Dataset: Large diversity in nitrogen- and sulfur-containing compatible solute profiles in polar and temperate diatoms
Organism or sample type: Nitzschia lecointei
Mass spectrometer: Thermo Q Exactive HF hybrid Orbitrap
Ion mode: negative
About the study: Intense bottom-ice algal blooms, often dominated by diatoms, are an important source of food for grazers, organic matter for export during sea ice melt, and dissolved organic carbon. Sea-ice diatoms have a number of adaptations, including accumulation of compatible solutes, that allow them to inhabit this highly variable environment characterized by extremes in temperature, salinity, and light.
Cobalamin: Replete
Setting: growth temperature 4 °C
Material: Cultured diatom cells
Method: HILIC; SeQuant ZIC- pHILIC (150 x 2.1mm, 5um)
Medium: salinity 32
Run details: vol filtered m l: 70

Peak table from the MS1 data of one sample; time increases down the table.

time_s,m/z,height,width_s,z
1172,60.869,6.6e5,12,-
1172,185.083,1.4e5,18,-
1172,165.077,1.4e5,28,-
1172,174.067,1.3e5,14,-
1173,158.046,1.6e5,13,-
1173,89.013,1.5e5,7,-
1173,184.062,1.3e5,7,-
1173,114.935,1.1e5,8,-
1173,161.082,1.1e5,20,-
1173,113.023,9.4e4,11,-
1173,173.977,7.9e4,9,-
1174,61.036,3.7e5,10,-
1174,146.024,1.3e5,8,-
1174,210.078,1.0e5,10,-
1175,135.055,1.4e5,14,-
1175,151.050,8.8e4,7,-
1175,119.060,7.2e4,5,-
1176,107.024,6.5e5,9,-
1176,137.035,3.4e5,7,-
1176,138.066,3.2e5,19,-
1176,100.039,2.0e5,20,-
1176,191.057,1.5e5,7,-
1176,60.973,1.4e5,21,-
1176,179.057,9.2e4,11,-
1176,283.637,7.1e4,7,-
1177,61.027,3.2e5,20,-
1177,91.021,1.4e5,20,-
1179,60.869,6.3e5,14,-
1179,63.999,1.3e5,11,-
1179,214.933,8.7e4,10,-
1180,192.972,1.2e5,12,-
1181,283.264,2.0e5,21,-
1182,61.017,4.0e5,17,-
1182,227.468,1.9e5,16,-
1182,100.003,1.2e5,31,-
1183,114.935,1.4e5,19,-
1185,149.046,3.5e5,7,-
1185,67.029,2.6e5,7,-
1185,135.055,2.3e5,6,-
1185,216.089,2.2e5,7,-
1185,150.030,2.0e5,26,-
1185,228.089,1.8e5,20,-
1185,96.056,1.7e5,22,-
1185,110.024,1.4e5,10,-
1185,112.039,1.1e5,7,-
1185,148.952,1.0e5,7,-
1186,143.107,1.6e5,43,-
1186,457.264,1.3e5,14,-
1187,95.024,6.6e5,7,-
1187,65.997,5.5e5,8,-
1187,108.019,5.3e5,6,-
1187,121.040,5.0e5,7,-
1187,82.040,4.9e5,33,-
1187,147.067,4.7e5,18,-
1187,99.019,4.4e5,6,-
1187,69.008,3.4e5,8,-
1187,190.073,2.8e5,6,-
1187,94.003,2.5e5,17,-
1187,154.061,2.1e5,9,-
1187,98.035,2.1e5,13,-
1187,123.019,2.0e5,11,-
1187,84.019,2.0e5,21,-
1187,76.003,1.9e5,20,-
1187,184.062,1.9e5,6,-
1187,72.008,1.8e5,11,-
1187,139.050,1.8e5,12,-
1187,72.992,1.7e5,49,-
1187,138.030,1.7e5,25,-
1187,89.013,1.6e5,11,-
1187,120.019,1.4e5,11,-
1187,191.057,1.3e5,10,-
1187,158.046,1.2e5,5,-
1187,135.067,1.2e5,6,-
1187,166.054,1.1e5,27,-
1189,141.001,1.4e5,60,-
1192,165.040,8.7e4,10,-
1192,98.955,7.5e4,8,-
1192,151.062,1.3e5,8,-
1192,191.975,1.2e5,16,-
1192,192.972,1.2e5,6,-
1193,214.080,2.3e5,61,-
1193,171.011,1.4e5,45,-
1195,60.869,6.0e5,12,-
1197,206.952,2.7e5,103,-
1197,134.981,2.1e5,46,-
1197,108.039,2.0e5,7,-
1197,101.060,1.1e5,8,-
1198,61.010,1.7e5,22,-
1198,96.056,1.3e5,22,-
1198,112.998,1.2e5,14,-
1198,89.023,1.1e5,16,-
1200,148.961,4.7e5,136,-
1200,60.979,2.3e5,64,-
1201,94.992,9.9e4,5,-
1203,61.027,3.0e5,13,-
1203,176.932,1.3e5,16,-
1204,272.924,1.6e5,52,-
1205,238.949,2.0e5,62,-
1205,227.472,1.5e5,7,-
1205,115.075,1.5e5,32,-
1205,72.008,1.5e5,15,-
1205,108.056,1.3e5,12,-
1206,73.028,1.2e5,6,-
1207,190.974,3.0e5,132,-
1207,191.975,1.7e5,5,-
1207,108.039,1.4e5,7,-
1207,166.054,1.2e5,9,-
1207,156.056,1.0e5,9,-
1207,87.044,1.0e5,9,-
1208,180.957,2.6e5,33,-
1208,227.468,2.1e5,10,-
1208,120.019,1.5e5,7,-
1208,72.992,1.3e5,6,-
1208,119.060,1.0e5,5,-
1209,165.077,1.3e5,8,-
1209,457.265,1.0e5,8,-
1210,188.954,2.1e5,11,-
1212,99.008,8.7e4,13,-
1212,98.955,6.7e4,8,-
1213,148.952,9.8e4,7,-
1214,227.472,1.9e5,8,-
1214,192.972,1.1e5,8,-
1216,84.008,1.5e5,19,-
1217,60.869,6.9e5,8,-
1218,108.019,6.0e5,4,-
1218,149.046,4.4e5,11,-
1218,184.062,1.9e5,17,-
1219,93.008,3.8e5,24,-
1219,156.056,1.7e5,14,-
1219,228.089,1.6e5,8,-
1219,91.021,1.3e5,12,-
1219,165.019,1.1e5,7,-
1220,61.027,3.0e5,29,-
1220,253.902,9.5e4,11,-
1221,176.046,1.3e5,22,-
1221,138.019,1.0e5,22,-
1221,133.051,6.7e5,10,-
1221,171.067,6.1e5,9,-
1221,147.067,4.6e5,8,-
1221,61.017,4.4e5,25,-
1221,119.024,3.3e5,11,-
1221,160.051,3.2e5,9,-
1221,146.035,3.0e5,9,-
1221,205.073,2.0e5,10,-
1221,191.057,1.8e5,29,-
1221,185.083,1.8e5,8,-
1221,72.008,1.6e5,27,-
1221,179.057,1.5e5,26,-
1221,160.062,1.5e5,7,-
1221,210.078,1.4e5,20,-
1221,193.073,1.4e5,25,-
1221,196.062,1.3e5,9,-
1221,165.040,1.2e5,14,-
1221,135.067,1.1e5,11,-
1221,192.972,1.1e5,8,-
1222,90.009,6.2e5,9,-
1222,121.040,4.9e5,8,-
1222,202.073,3.9e5,14,-
1222,161.046,3.8e5,12,-
1222,125.035,3.8e5,8,-
1222,187.062,3.6e5,12,-
1222,198.078,2.6e5,6,-
1222,201.078,2.2e5,27,-
1222,173.083,2.2e5,32,-
1222,165.077,1.7e5,8,-
1222,158.046,1.6e5,10,-
1222,134.071,1.5e5,35,-
1222,146.054,1.2e5,13,-
1222,147.030,1.2e5,12,-
1222,172.051,1.2e5,8,-
1222,89.023,1.1e5,9,-
1223,256.947,1.4e5,31,-
1223,94.992,1.1e5,14,-
1223,214.933,9.5e4,10,-
1224,96.056,1.7e5,22,-
1224,191.093,1.3e5,17,-
1224,158.072,1.2e5,7,-
1225,124.051,5.0e5,13,-
1225,67.029,2.6e5,35,-
1225,127.050,2.5e5,25,-
1225,89.013,2.2e5,38,-
1225,110.043,2.1e5,37,-
1225,225.089,1.5e5,13,-
1225,135.019,1.4e5,17,-
1226,132.983,6.9e5,121,-
1226,63.999,1.2e5,5,-
1227,176.932,1.0e5,15,-
1229,60.957,3.6e5,47,-
1230,91.021,1.1e5,7,-
1230,131.082,1.0e5,8,-
1231,61.027,2.2e5,17,-
1231,227.469,2.0e5,19,-
1231,165.019,1.5e5,49,-
1231,118.941,8.9e4,14,-
1232,133.984,2.2e5,27,-
1232,191.975,1.0e5,14,-
1233,172.976,3.3e5,29,-
1234,174.067,1.4e5,14,-
1234,199.062,1.4e5,7,-
1234,166.054,1.0e5,5,-
